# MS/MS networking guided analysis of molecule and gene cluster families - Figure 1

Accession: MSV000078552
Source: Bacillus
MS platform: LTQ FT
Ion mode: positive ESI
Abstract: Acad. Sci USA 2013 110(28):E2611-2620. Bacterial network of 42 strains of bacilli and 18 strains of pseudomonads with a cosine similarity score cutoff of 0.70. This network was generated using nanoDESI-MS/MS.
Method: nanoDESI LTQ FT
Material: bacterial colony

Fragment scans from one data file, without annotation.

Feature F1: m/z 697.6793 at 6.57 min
m/z                relative abundance
680.294            999
681.196            681
578.131            549
638.196            488
527.990            437
682.207            396
639.161            382
476.357            381
527.167            278
653.483            277
551.349            275
640.108            267
683.331            260
552.323            234
579.374            232
536.151            218
610.112            194
609.187            188
654.467            170
656.253            167
529.280            165
663.368            162
584.369            160
632.138            160
655.309            158
569.267            155
580.302            153
625.509            150
570.299            149
670.243            149
689.789            145
583.329            133
518.884            133
512.575            129
550.667            127
662.301            126

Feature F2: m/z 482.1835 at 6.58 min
m/z                relative abundance
464.246            999
463.207            778
319.274            397
465.245            241
421.146            217
368.331            215
320.259            182
422.160            180
362.305            174
473.076            169
437.213            166
436.340            160
438.155            159
393.317            152
140.086            151
424.331            149
451.394            147
391.243            147
367.358            143
361.165            141
445.137            134
369.311            133
392.297            125
382.347            122
350.267            120
365.390            120
302.190            117
353.379            114
423.052            108
411.451            107
472.117            107
366.235            101
326.360            100
446.305            97
381.381            95
349.355            90

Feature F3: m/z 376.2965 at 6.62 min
m/z                relative abundance
357.220            999
358.222            842
285.131            680
359.252            596
258.249            488
286.074            298
230.150            296
329.200            293
331.246            236
332.242            229
214.156            221
246.116            193
316.286            190
315.075            189
345.402            185
228.228            180
213.146            177
247.291            151
244.179            143
330.327            142
140.181            137
129.030            135
339.294            133
346.391            123
257.195            122
261.324            99
245.229            94
272.155            86
317.152            85
226.214            84
175.211            82
251.117            79
310.238            79
309.152            78
307.356            76
287.241            72

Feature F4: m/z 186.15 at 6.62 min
m/z                relative abundance
169.172            999
168.215            222
142.120            115
167.096            89

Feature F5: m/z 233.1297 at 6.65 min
m/z                relative abundance
215.107            999
118.141            720
216.165            580
214.145            392
186.958            309
188.135            227
189.062            171
173.092            157
224.201            142
217.155            142
157.103            65
223.279            64
205.085            61
190.052            60
204.197            44
202.251            41
172.184            40

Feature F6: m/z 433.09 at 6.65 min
m/z                relative abundance
414.196            999
415.203            733
423.113            159
416.150            154
388.281            140
365.211            130
424.022            126
402.157            123
343.154            121
342.136            120
313.198            117
319.218            116
372.149            109
270.162            107
396.227            104
373.138            102
387.089            101
242.101            100
386.383            95
246.070            92
207.085            90
301.147            87
304.227            80
397.307            76
389.385            75
317.257            72
315.206            71
312.195            70
300.165            65
271.177            63
302.227            62
243.112            60
335.362            59
370.226            57
272.181            56
348.092            51

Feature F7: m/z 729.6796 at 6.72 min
m/z                relative abundance
711.358            999
710.345            809
712.323            618
527.159            521
685.369            324
608.183            305
684.363            280
609.058            252
669.173            236
567.423            223
387.194            214
666.411            201
550.218            199
693.419            197
543.127            172
639.272            170
668.369            166
557.550            164
720.880            160
610.132            156
615.339            156
581.190            152
224.070            151
671.417            146
692.621            143
686.399            142
583.338            138
566.272            132
614.369            132
582.257            132
667.605            125
551.322            123
563.181            121
599.436            121
648.359            119
392.339            117

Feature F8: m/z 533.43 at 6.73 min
m/z                relative abundance
515.314            999
362.236            766
514.366            676
443.303            481
192.137            424
416.317            394
191.137            353
516.336            348
524.484            301
488.471            245
523.438            232
365.326            222
496.227            178
442.456            168
385.209            153
401.371            150
413.324            146
386.270            145
489.376            143
412.174            140
354.224            135
417.299            129
475.355            121
418.407            120
371.245            117
473.123            115
370.194            115
190.078            114
403.231            111
414.250            111
428.213            109
364.689            109
503.263            102
472.125            101
460.667            97
347.236            96

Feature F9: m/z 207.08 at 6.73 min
m/z                relative abundance
189.171            999
188.213            927
190.176            507
135.159            328
122.894            238
170.118            230
137.160            226
198.198            135
159.175            101
192.192            90
178.013            90
162.832            80
162.151            80
146.940            69
136.097            57
130.989            51
108.049            41

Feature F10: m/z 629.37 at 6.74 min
m/z                relative abundance
569.267            999
610.309            835
611.278            832
612.415            750
509.271            617
467.288            532
468.273            440
570.294            346
568.332            314
585.310            259
407.302            250
600.181            207
466.215            205
586.321            198
497.348            196
555.172            184
584.314            181
500.109            158
366.296            150
305.153            147
619.291            146
598.173            145
501.433            139
510.271            131
347.194            129
531.298            127
620.581            126
439.177            125
538.084            121
566.263            117
515.156            114
483.007            105
464.548            104
592.315            102
548.076            101
521.219            100

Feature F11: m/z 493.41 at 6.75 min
m/z                relative abundance
474.290            999
475.204            932
348.239            529
347.266            382
403.238            345
483.580            341
380.303            261
476.224            251
305.113            247
331.151            244
330.189            224
449.301            195
448.341            192
345.317            179
457.359            176
363.183            160
364.306            158
431.394            152
433.279            136
349.166            135
402.348            131
462.147            127
432.344            127
450.427            125
365.319            116
366.336            113
373.229            111
422.458            110
361.329            110
463.376            109
377.200            107
456.238            106
430.515            101
310.256            98
464.451            98
312.326            97

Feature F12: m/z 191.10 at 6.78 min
m/z                relative abundance
174.127            999
173.204            373
175.043            278
146.095            149
148.181            129
127.124            119
147.171            108
144.073            67
182.816            62
63.058             59
120.132            57
164.188            56
150.117            55
129.066            54
163.156            52
